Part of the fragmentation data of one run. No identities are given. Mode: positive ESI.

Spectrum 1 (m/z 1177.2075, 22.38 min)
#m/e	INTENSITY
1142.0089	999
1039.9734	523
1128.0580	423
1160.0433	416
1053.9321	191
966.0225	101
1127.3278	92
1143.4950	87
1144.1184	79
951.9644	78
1039.0212	59
1070.0432	45
877.9240	27
965.2142	25
1052.9531	22
832.0225	19
684.0434	19
818.0425	15

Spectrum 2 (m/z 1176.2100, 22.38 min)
#m/e	INTENSITY
1141.0662	999
1126.9154	704
1038.8794	455
1158.9727	404
1052.9966	280
1140.4122	221
964.9312	174
1143.0299	113
950.9297	103
1142.2949	75
1069.0627	54
817.0220	41
876.9191	41
1157.8003	32
742.9083	20
979.0125	18
1127.7122	17
831.0700	16

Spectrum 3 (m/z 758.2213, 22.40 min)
#m/e	INTENSITY
281.0514	999
341.0180	729
415.0371	541
299.0618	479
221.0845	471
149.0450	430
355.0701	429
359.0288	358
147.0658	237
225.0431	199
429.0891	171
207.0326	124
326.9660	122
239.0953	104
344.9765	102
285.0099	85
266.9990	72
475.0038	66

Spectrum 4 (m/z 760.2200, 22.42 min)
#m/e	INTENSITY
281.0514	999
149.0449	732
221.0845	582
341.0179	578
299.0617	471
343.0157	471
283.0486	453
417.0347	444
282.0518	382
355.0699	357
147.0658	342
415.0369	331
342.0185	322
357.0677	275
359.0288	274
361.0265	246
225.0431	245
301.0592	237

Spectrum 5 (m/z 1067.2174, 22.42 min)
#m/e	INTENSITY
1050.8259	999
905.0521	765
892.0082	734
1049.6401	627
1005.3756	574
979.9268	453
983.3762	420
1008.8047	409
1048.9297	388
355.1935	370
902.9758	354
883.3965	348
1032.7281	289
832.2480	287
952.7916	244
847.1346	243
956.5483	221
994.2062	216

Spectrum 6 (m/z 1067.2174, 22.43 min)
#m/e	INTENSITY
979.1717	999
756.9162	338
1024.5369	250
891.0029	249
1029.8607	222
1004.6815	195
1049.3615	184
978.0169	165
905.1321	140
697.0740	127
902.7571	127
816.8345	126
881.6716	114
1020.7176	105
1023.5005	87
831.6056	81
879.7873	77
1007.7516	75

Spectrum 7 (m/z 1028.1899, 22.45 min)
#m/e	INTENSITY
995.0228	999
906.9533	305
1010.9614	124
994.1002	120
906.0764	53
920.9557	39
832.9766	37
818.8899	32
995.9489	13
1009.6025	11
905.0284	11

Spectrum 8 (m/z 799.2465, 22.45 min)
#m/e	INTENSITY
641.6244	999
740.6364	927
749.5575	649
763.2075	607
781.9044	597
721.9872	589
782.7527	588
547.2767	585
741.5424	439
524.6825	436
780.8652	427
563.2529	374
767.7323	363
638.8583	323
682.3934	302
738.5503	289
678.5493	246
661.6137	212

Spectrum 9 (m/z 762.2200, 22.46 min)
#m/e	INTENSITY
283.0482	999
149.0447	823
343.0151	738
281.0511	717
282.0518	498
221.0842	490
417.0344	482
301.0589	437
147.0656	390
357.0675	360
361.0262	359
223.0806	355
341.0174	351
299.0614	347
342.0182	321
151.0414	301
300.0620	271
284.0483	265

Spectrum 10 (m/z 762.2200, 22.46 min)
#m/e	INTENSITY
283.0163	999
507.0476	775
505.0460	721
281.0104	719
431.0143	592
506.0373	574
282.0029	536
284.0455	331
433.0219	317
432.0435	310
285.0038	220
430.0410	219
504.0636	209
342.9873	185
357.0070	156
429.0371	150
300.9901	122
300.0219	102

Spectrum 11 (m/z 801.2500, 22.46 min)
#m/e	INTENSITY
743.6128	999
725.9270	778
685.8358	708
549.5170	533
638.9695	276
564.2090	272
784.6763	229
765.5534	193

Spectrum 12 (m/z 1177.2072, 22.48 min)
#m/e	INTENSITY
1143.9291	999
1130.0579	651
1041.9672	565
1161.9226	317
1056.0560	212
967.9988	179
1145.9344	175
1040.9435	152
1071.8757	131
953.9137	113
967.0534	102
1129.0868	98
879.8596	94
878.7109	83
953.1052	73
1070.8452	64
1040.0079	62
1144.5426	54

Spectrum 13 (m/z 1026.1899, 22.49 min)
#m/e	INTENSITY
992.8854	999
905.0068	318
1009.0888	129
1008.4424	42
904.2770	38
993.5463	35
816.9683	34
919.0143	28
830.9109	23
682.9909	15
994.3131	15

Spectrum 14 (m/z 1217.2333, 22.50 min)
#m/e	INTENSITY
1129.0090	999
1178.8796	391
1127.1140	287
1113.1718	206
1040.8801	184
1127.9976	183
1199.4496	181
610.7590	171
817.0040	145
941.7194	145
1006.2742	138
656.4996	134
1038.7609	125
1158.6143	125
595.6754	120
1156.9060	117
1185.3629	111
966.8800	106

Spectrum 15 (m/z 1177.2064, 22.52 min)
#m/e	INTENSITY
1143.0153	999
1128.9208	666
1041.0195	569
953.0598	236
967.0101	171
1040.0975	146
878.9025	121
1161.2209	89
1145.0748	84
1071.1110	82
1055.0546	69
952.4005	51
862.7955	40
401.0348	32
819.0828	31
1039.1963	30
1126.5940	29
876.7673	28

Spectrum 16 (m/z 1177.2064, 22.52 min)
#m/e	INTENSITY
1142.0366	999
1127.8309	545
1039.8464	431
965.9835	170
1053.9424	162
951.9037	156
1039.2080	153
1069.9763	136
1143.9573	88
878.0174	82
1160.0907	74
1140.9241	54
818.0629	43
1056.0903	37
1054.8030	21
549.9357	19
401.0374	19
863.8096	18

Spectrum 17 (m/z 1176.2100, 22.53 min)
#m/e	INTENSITY
1141.1298	999
1038.9434	652
1127.0100	451
964.9905	247
1052.8971	224
1140.4116	187
950.8673	171
1142.9949	127
1068.9254	112
1159.0200	104
816.9034	80
876.9333	39
862.9055	36
415.0640	33
460.9839	32
1087.9359	28
355.0731	25
831.0131	22

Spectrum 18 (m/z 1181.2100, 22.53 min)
#m/e	INTENSITY
1145.9688	999
1043.9767	382
1131.9528	322
1058.1708	90
955.9072	85
969.9874	74
1163.9790	73
1148.1465	65
1041.9321	54
1042.8993	54
1147.0659	51
954.8546	50
1073.9310	34
1060.0096	27
1057.3044	26
1091.2618	25
1092.1943	24
967.1931	24

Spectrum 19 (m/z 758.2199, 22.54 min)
#m/e	INTENSITY
281.0511	999
341.0177	673
415.0366	481
299.0614	464
221.0843	439
149.0448	430
355.0696	414
359.0284	350
147.0656	243
225.0428	195
429.0887	169
326.9655	115
207.0325	113
239.0948	95
344.9761	92
285.0098	85
266.9992	84
475.0040	62

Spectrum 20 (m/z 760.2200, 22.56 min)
#m/e	INTENSITY
281.0510	999
149.0448	636
221.0842	544
341.0178	517
283.0481	471
299.0612	462
417.0341	460
343.0156	440
282.0513	373
147.0656	343
355.0690	310
357.0676	282
342.0179	273
415.0361	273
359.0278	268
225.0432	256
361.0263	223
301.0587	202

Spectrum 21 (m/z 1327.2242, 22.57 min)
#m/e	INTENSITY
1276.8788	999
1189.1205	454
1292.6082	419
1188.4496	391
1220.7474	355
1100.9547	329
1114.9915	222
1204.9171	200
1203.0981	128
1293.2465	115
1099.9240	92
1025.9463	65
1186.8722	64
878.9827	62
1113.9271	62
1112.8346	60
1012.8673	60
1309.4568	58

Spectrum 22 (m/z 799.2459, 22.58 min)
#m/e	INTENSITY
533.2562	999
124.8327	926
366.8928	851
332.8945	821
196.2470	815
720.0489	812
492.8697	800
468.5003	794
659.6057	780
148.1219	760
426.4552	755
373.9302	737
718.0393	737
178.0087	708
132.9349	707
136.0074	681
262.1445	675

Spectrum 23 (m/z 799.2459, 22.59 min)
#m/e	INTENSITY
547.2680	999
563.3247	305
763.4893	296
781.3532	284
774.7360	257
281.0649	242
766.2370	231
750.3953	230
784.5745	228
757.3892	220
764.3650	176
769.3856	175
441.3542	165
730.1225	99
388.3587	86
749.3862	86
779.5485	81
740.5166	76

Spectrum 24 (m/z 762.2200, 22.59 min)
#m/e	INTENSITY
283.0478	999
149.0446	862
281.0507	833
343.0155	798
417.0330	646
282.0514	576
221.0840	574
301.0585	550
147.0654	504
223.0800	415
357.0670	413
342.0181	404
299.0615	372
151.0415	360
341.0160	347
361.0258	328
300.0621	309
419.0309	281

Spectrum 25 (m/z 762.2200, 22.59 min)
#m/e	INTENSITY
283.0388	999
505.0900	998
507.1379	966
281.0580	842
431.0568	681
506.1099	526
282.0140	523
284.1353	395
432.0712	352
433.1147	348
504.2017	323
430.0803	274
285.0991	261
343.0674	203
301.0538	201
357.1895	196
416.9889	188
745.0290	176

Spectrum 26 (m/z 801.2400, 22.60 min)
#m/e	INTENSITY
741.5986	999
787.8885	645
786.8797	504
743.3929	258
770.6693	228
785.1476	185

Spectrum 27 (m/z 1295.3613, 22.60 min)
#m/e	INTENSITY
1261.1698	999
1260.4948	725
429.0139	454
355.0917	387
503.1307	267
340.9847	229
430.0878	194
504.1135	178
281.0362	124
1259.2611	120
505.0373	119
356.0921	112
1244.8484	103
445.1259	102
357.0443	102
431.0333	100
576.8375	100
446.1871	58

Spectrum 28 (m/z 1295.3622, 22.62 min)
#m/e	INTENSITY
1260.4218	999
1259.5654	998
355.0711	803
428.9217	521
430.1196	323
504.1542	267
356.1922	254
503.2108	225
341.9755	160
282.1152	136
281.0698	133
341.0162	100
594.0085	99
445.3001	91
414.9665	89
446.1154	85
268.3083	78
326.0526	74

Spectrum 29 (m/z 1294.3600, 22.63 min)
#m/e	INTENSITY
1259.2860	999
429.0616	931
1258.4941	790
355.0261	681
502.9747	481
341.0139	289
281.0004	153
1243.1429	118
444.8749	117
325.0564	92
371.0948	89
326.9657	80
359.0760	65
414.9678	61
519.1002	57
267.0628	52
369.1235	48
889.1301	41

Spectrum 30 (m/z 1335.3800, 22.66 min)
#m/e	INTENSITY
1246.9136	999
1245.7020	419
1159.0485	383
847.4916	215
1172.8831	123
1038.9403	90
1279.8162	82
622.9526	77
1291.2656	66
1282.0823	62
1113.1226	57
950.9152	54
1298.8643	52
890.9059	34

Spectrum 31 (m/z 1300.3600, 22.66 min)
#m/e	INTENSITY
1285.3118	999
833.9785	750
450.8968	684
186.9513	672
882.0200	670
93.8826	631
249.0885	625
154.1319	604
514.6246	575
1081.2935	572
440.1706	556
306.9164	552
117.0058	547
113.0721	530
169.1773	528

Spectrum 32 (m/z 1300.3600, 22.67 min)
#m/e	INTENSITY
1264.8868	999

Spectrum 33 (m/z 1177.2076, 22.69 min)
#m/e	INTENSITY
1161.1163	999
1143.2272	620
1128.9022	423
1041.1367	302
1054.9600	237
1142.3444	195
1145.1067	189
1071.0264	121
967.2751	111
1141.0543	76
805.7586	68
1040.3551	66
477.1462	62
952.9136	57
906.1724	55
966.1382	37
879.0081	30
1127.7604	27

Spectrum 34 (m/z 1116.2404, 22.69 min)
#m/e	INTENSITY
993.8196	999
1009.9486	520
1067.9965	261
1099.8417	199
906.0590	163
979.9509	133
1082.0126	125
891.8378	86
905.4167	84
1083.9431	83
1008.9011	73
743.8825	45
979.1288	39
817.3430	39
832.0925	35
1028.6672	26
1068.9683	25
1097.9293	24

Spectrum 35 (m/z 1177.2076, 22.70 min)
#m/e	INTENSITY
1127.9481	999
1160.0685	930
1040.2181	442
1144.1566	328
1054.0405	299
1070.1195	290
1142.2502	280
1039.1791	176
951.9229	149
1141.4972	137
963.3125	134
966.0715	124
1069.2386	86
1148.4771	81
1158.7596	71
891.1118	64
1053.1139	63
1087.9236	55

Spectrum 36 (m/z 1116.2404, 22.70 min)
#m/e	INTENSITY
992.9074	999
1008.9133	661
904.9022	237
1067.0791	233
1099.0083	228
978.9171	163
1081.0212	161
1082.9691	111
816.9317	78
890.9707	69
830.8928	43
1066.3888	42
355.0978	34
371.0778	34
1098.1279	30
1007.4887	29
683.0166	28
1009.8420	21

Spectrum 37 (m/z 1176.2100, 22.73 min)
#m/e	INTENSITY
1159.1006	999
1126.9342	769
1140.9305	721
1039.0271	466
964.9744	395
1053.0393	381
1068.9976	347
1142.9493	255
1087.8174	157
1158.1388	146
1038.3055	97
904.9985	95
1102.0751	75
1091.3801	70
998.7483	64
954.0726	54
474.9909	47
608.9160	41

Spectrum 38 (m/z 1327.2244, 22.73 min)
#m/e	INTENSITY
1277.0551	999
1293.0199	761
1188.3192	415
1221.0977	404
1189.1028	394
1203.1362	381
1205.1301	283
1100.9139	238
1278.8052	120
1114.0264	99
938.8639	88
1296.0361	86
1012.9341	86
1141.8009	78
1115.0195	77
1130.9404	66
1027.0530	57
1026.2004	57

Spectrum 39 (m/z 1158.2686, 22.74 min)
#m/e	INTENSITY
1141.1857	999
1102.7568	838
1070.8256	801
1140.2448	727
996.8693	579
937.8408	463
1127.0392	350
832.8751	320
1038.9312	286
594.9248	279
826.0324	215
965.7193	157
1117.4839	128
936.7325	109

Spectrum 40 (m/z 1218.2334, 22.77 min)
#m/e	INTENSITY
1132.2632	999
1201.7706	614
1162.1843	397
1129.9254	285
599.7598	284
430.2772	247
1031.2936	223
1191.6746	180
1176.9547	125

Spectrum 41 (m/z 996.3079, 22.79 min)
#m/e	INTENSITY
370.9993	999
445.0507	943
355.0336	903
429.0056	555
341.0455	473
280.9915	308
266.9619	265
325.0308	187
502.9232	153
519.1812	149
284.9765	105
250.9462	90
908.0256	74
358.8631	67
518.5539	47
269.0854	47
415.0181	37
222.9862	34

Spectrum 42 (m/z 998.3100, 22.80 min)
#m/e	INTENSITY
371.0736	999
355.0621	826
445.0508	590
372.0795	574
447.0560	505
341.1104	501
429.1716	471
431.0700	393
446.0225	384
357.1008	334
356.0784	326
373.0903	321
341.9728	296
430.1240	294
520.9759	247
281.1107	229
267.0574	219
503.0449	166

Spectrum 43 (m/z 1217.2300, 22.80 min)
#m/e	INTENSITY
1198.9911	999
1129.1489	771
1158.9612	390
965.0506	359
1157.2349	282
1181.5323	274
624.0087	251
1178.9329	214
1054.7815	211
980.1893	194
616.2026	179
1180.7496	175
669.2132	154
1081.3506	118
1127.2123	92
1214.4087	79

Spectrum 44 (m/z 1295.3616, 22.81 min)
#m/e	INTENSITY
1260.9137	999
503.0476	373
354.9595	343
1279.0898	167
284.8547	142
1245.3967	137
324.9283	108
1104.2256	107
1242.8890	98
343.0179	97
1211.5955	90
1251.9130	86
429.2083	84
1210.5956	83
1259.8081	77
1258.1472	75
1006.7653	73
1280.2322	63

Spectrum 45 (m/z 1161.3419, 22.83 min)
#m/e	INTENSITY
1112.9720	999
504.0151	385
1073.9202	358
355.0074	250
356.0139	250
373.2118	241
1104.6765	225
267.0489	144
832.4268	120
429.1385	108
578.1839	99
1057.7805	97
1127.0319	86
865.9598	83
445.9301	75
1128.3558	74
502.9684	66
1026.2333	65

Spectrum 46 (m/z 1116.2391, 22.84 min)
#m/e	INTENSITY
1082.1049	999
1068.0500	373
979.9832	317
994.0153	284
1100.0120	196
1084.0616	153
906.0645	136
1010.0975	110
1081.1383	97
1067.2679	85
979.0734	73
891.9504	66
891.0220	48
904.9888	33
992.5633	32
1083.3987	25
372.1232	25
832.0518	25

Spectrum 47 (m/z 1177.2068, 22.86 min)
#m/e	INTENSITY
1128.0531	999
966.8761	685
1088.9286	490
1142.1726	470
1070.2661	427
1054.0532	218
1014.9956	139
1039.3140	88
355.1805	63

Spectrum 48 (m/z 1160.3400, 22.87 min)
#m/e	INTENSITY
1111.2570	999
355.1144	980
429.0941	725
1110.6361	503
1125.3572	335
1071.8759	326
415.9112	232
503.0513	221
998.7811	214
1097.8761	203
998.0952	174
1024.5338	162
898.2723	162
799.2921	160
292.1583	134
266.8855	97
873.1838	80
281.0273	76

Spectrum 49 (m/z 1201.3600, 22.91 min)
#m/e	INTENSITY
1112.9556	999
1182.7828	645
1183.6631	351
1162.8851	286
1081.7466	282
1186.1353	282
1143.8373	258
1137.8961	242
1142.8658	193
1045.5653	176
342.0254	172
1163.7103	157
1142.0941	155
1069.4615	129
964.9996	118
1141.2225	112
1138.6490	87
1037.9757	84

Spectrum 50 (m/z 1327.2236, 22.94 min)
#m/e	INTENSITY
1276.9673	999
1293.0863	572
1189.0033	409
1205.0908	161
1100.9343	160
1203.0115	133
1292.0021	124
1114.6603	112
1220.1312	101
1188.0295	84
1221.2144	66
1115.2743	56
1131.2257	53
1204.2822	40
1294.0070	37
1026.9043	29
877.9849	23
981.2413	22

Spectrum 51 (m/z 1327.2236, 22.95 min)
#m/e	INTENSITY
1275.9313	999
1292.0165	774
1188.0092	671
1203.0123	206
1186.7900	191
1204.0044	177
1099.8430	164
1113.6787	122
1219.9180	104
1134.8362	85
1114.3105	73
1211.5576	71
1206.5718	69
1269.4435	68
1202.2540	66
1085.8779	56
1054.1842	55
1200.9427	53

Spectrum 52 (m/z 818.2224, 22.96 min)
#m/e	INTENSITY
355.0698	999
281.0512	521
221.0844	457
341.0180	296
149.0449	252
299.0616	229
415.0367	227
285.0097	156
266.9990	145
359.0286	136
147.0657	132
225.0430	130
400.9843	123
239.0950	98
207.0324	74
326.9655	68
344.9767	65
429.0884	56

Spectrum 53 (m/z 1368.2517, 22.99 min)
#m/e	INTENSITY
359.0077	999
1309.2455	987
1311.2288	967
799.2828	920
1308.6217	868
462.0126	786
1351.7073	639
1250.8638	607
1102.0625	553
355.3576	534
1294.9551	527
1279.2988	499
1353.3485	487
1333.0160	476
1350.0435	465
578.3634	463
1337.0721	456
1350.8347	417

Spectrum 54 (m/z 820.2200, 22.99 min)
#m/e	INTENSITY
355.0698	999
357.0669	699
221.0842	676
281.0511	622
356.0704	437
149.0448	432
341.0173	339
299.0613	330
283.0478	268
225.0428	224
147.0656	221
282.0513	219
417.0350	219
285.0093	215
343.0153	201
223.0808	181
222.0845	173
415.0368	168

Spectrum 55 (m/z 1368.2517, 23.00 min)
#m/e	INTENSITY
1317.3336	999
1332.3912	699
1305.4752	623
1263.0184	621
1315.6489	533
1350.1223	488
1175.2004	457
785.5094	433
863.4661	422
1310.0789	412
1303.8531	369
1334.8805	368
1333.0300	344
1309.4686	339
1278.7834	335
1353.5863	258
372.0595	256
817.7168	249

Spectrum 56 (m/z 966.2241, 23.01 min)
#m/e	INTENSITY
668.9553	999
221.0844	760
149.0449	670
594.9371	601
534.9702	483
147.0657	373
460.9513	336
281.0513	250
400.9842	221
225.0430	211
239.0951	152
207.0324	133
341.0179	123
299.0615	122
475.0039	106
608.9896	95
355.0695	83
415.0365	72

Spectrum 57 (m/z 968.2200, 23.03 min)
#m/e	INTENSITY
670.9546	999
149.0447	924
221.0842	847
596.9353	524
147.0655	434
536.9687	337
669.9540	330
668.9548	248
225.0428	230
595.9374	228
281.0504	227
594.9389	222
222.0848	211
239.0951	205
462.9492	203
535.9692	202
460.9492	201
534.9710	196

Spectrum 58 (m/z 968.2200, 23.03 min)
#m/e	INTENSITY
934.9830	999
951.1424	352
847.0506	165
950.4603	82
773.0517	45
846.2481	35
759.0693	26
772.0385	10

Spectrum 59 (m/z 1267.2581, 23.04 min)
#m/e	INTENSITY
1217.0688	999
1129.0967	567
1210.0083	275
1232.9707	270
1041.1642	261
1127.8804	261
1055.0038	212
1161.1127	203
1151.5221	198
1040.0270	162
1251.8324	145
1090.7061	134
340.9873	123
1212.6033	121
1220.3726	118
1179.0284	108
1236.9440	98
1214.9866	89

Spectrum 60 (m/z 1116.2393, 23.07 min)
#m/e	INTENSITY
994.0941	999
1010.0211	805
980.1083	672
1068.0332	651
1082.0767	449
1067.4303	272
906.1154	269
1084.1864	215
1100.0007	186
892.0059	158
1009.1647	155
905.1775	137
993.0944	133
355.1166	121
978.9349	119
341.0450	115
1008.1287	112
355.9720	107

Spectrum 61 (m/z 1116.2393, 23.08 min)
#m/e	INTENSITY
992.9379	999
978.9537	858
1008.9963	772
1066.9403	766
1081.0612	437
905.0746	330
1083.0176	297
890.9194	254
1099.0548	250
816.9473	125
978.2622	120
355.0139	119
1028.0017	110
445.0902	95
429.0467	87
919.0604	84
340.9508	81
371.1122	80

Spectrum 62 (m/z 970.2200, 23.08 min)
#m/e	INTENSITY
937.0117	999
953.1833	449
849.0995	134
952.4894	82
848.2254	44
935.3982	36
937.6696	26
775.0157	23
847.2121	22
839.8398	20
761.0864	14
938.7962	11
840.7151	11
760.1113	11
671.6797	10
886.5071	10
403.0339	10

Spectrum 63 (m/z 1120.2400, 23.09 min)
#m/e	INTENSITY
983.0112	999
1071.0071	780
1013.0303	573
1084.9946	487
997.0209	424
1103.0092	363
1087.1714	343
894.9437	336
908.9961	269
1012.2546	243
982.0182	198
980.9134	194
1070.1643	175
996.2512	165
1086.3687	127
1062.2163	121
1102.1168	118
923.1010	112

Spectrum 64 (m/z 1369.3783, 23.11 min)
#m/e	INTENSITY
1336.1982	999
429.2198	366
355.0651	358
431.0378	280
503.1712	278
1335.1522	261
504.2317	227
430.1642	184
505.2056	178
327.1335	101
325.0390	99
281.1208	98
357.2019	94
356.1193	93
1112.2665	84
369.0882	80
432.1586	74
1024.0857	61

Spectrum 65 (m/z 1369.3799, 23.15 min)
#m/e	INTENSITY
1335.2018	999
1334.4858	491
355.0829	400
429.1205	253
430.1189	184
281.8171	179
325.9286	109
356.0536	89
1333.4304	88
503.1320	82
504.1052	74
369.1981	70
371.1501	67
340.2103	51
341.1278	33
415.3512	30
505.2108	29
431.1934	27

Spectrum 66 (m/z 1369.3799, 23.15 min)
#m/e	INTENSITY
1334.3210	999
355.1212	418
1333.6667	397
429.0917	392
430.1007	320
502.5428	236
341.9632	196
503.2279	188
356.0926	134
341.1266	116
446.1228	112
444.9177	111
280.9503	104
372.2596	69
1095.7469	63
428.3796	59
1332.4218	55
327.0166	52

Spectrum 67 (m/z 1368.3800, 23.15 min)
#m/e	INTENSITY
1333.1233	999
355.0769	535
429.0607	490
1332.3472	415
340.9245	282
503.0466	274
371.0120	133
280.9353	108
445.1273	84
324.8840	80
1331.1794	62
798.3887	60
344.9265	44
1317.1547	35
446.9030	34
1110.5154	31
327.0009	31
359.0031	31

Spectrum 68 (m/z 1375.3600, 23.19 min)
#m/e	INTENSITY
1359.3071	999
1360.3270	871
635.5569	695
1330.6134	691
172.9464	632
737.3748	623
564.4823	618
1011.1641	618
1017.8398	610
296.8058	560
617.0728	556
820.7442	546
563.6381	537
126.8595	530
105.9340	504

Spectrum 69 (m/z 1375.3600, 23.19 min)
#m/e	INTENSITY
1340.3103	999

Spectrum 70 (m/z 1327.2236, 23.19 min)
#m/e	INTENSITY
1277.1276	999
1189.0388	709
1293.0659	648
1221.0146	360
1205.2297	333
1203.1252	192
1115.0917	185
1100.9121	171
1203.9822	74
1187.9677	66
1026.1499	47
1276.3302	47
1243.5475	47
1006.9555	42
463.0515	41
1113.2675	40
1277.7582	40
1293.7933	36

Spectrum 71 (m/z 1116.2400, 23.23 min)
#m/e	INTENSITY
1080.8582	999
1009.1386	900
978.9449	727
993.0204	639
904.9129	502
1067.0385	464
1008.4814	260
891.0516	232
1098.9749	201
1083.0990	186
1027.3464	109
1066.4087	105
1007.4268	101
919.0243	96
756.9491	94
1028.0714	81
977.9272	67
816.9623	65

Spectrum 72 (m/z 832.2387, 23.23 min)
#m/e	INTENSITY
355.0696	999
221.0841	527
281.0508	508
341.0175	281
149.0446	278
299.0606	228
415.0358	206
359.0274	174
266.9979	161
285.0100	154
225.0421	145
400.9853	130
147.0653	107
239.0956	101
207.0320	94
429.0882	93
326.9634	69
817.8073	45

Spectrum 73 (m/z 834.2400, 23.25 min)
#m/e	INTENSITY
355.0697	999
221.0843	710
357.0675	686
281.0510	613
356.0703	539
149.0448	425
299.0613	287
341.0173	280
283.0482	256
147.0655	234
282.0515	215
343.0155	213
417.0352	207
415.0361	205
225.0429	180
285.0097	173
266.9989	171
223.0807	167

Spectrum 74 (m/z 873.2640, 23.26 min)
#m/e	INTENSITY
838.4783	999
855.2546	933
270.1975	591
757.2932	573
654.9399	531
814.4598	440
307.2163	195
220.9720	158

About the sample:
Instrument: LTQ Velos ETD
Run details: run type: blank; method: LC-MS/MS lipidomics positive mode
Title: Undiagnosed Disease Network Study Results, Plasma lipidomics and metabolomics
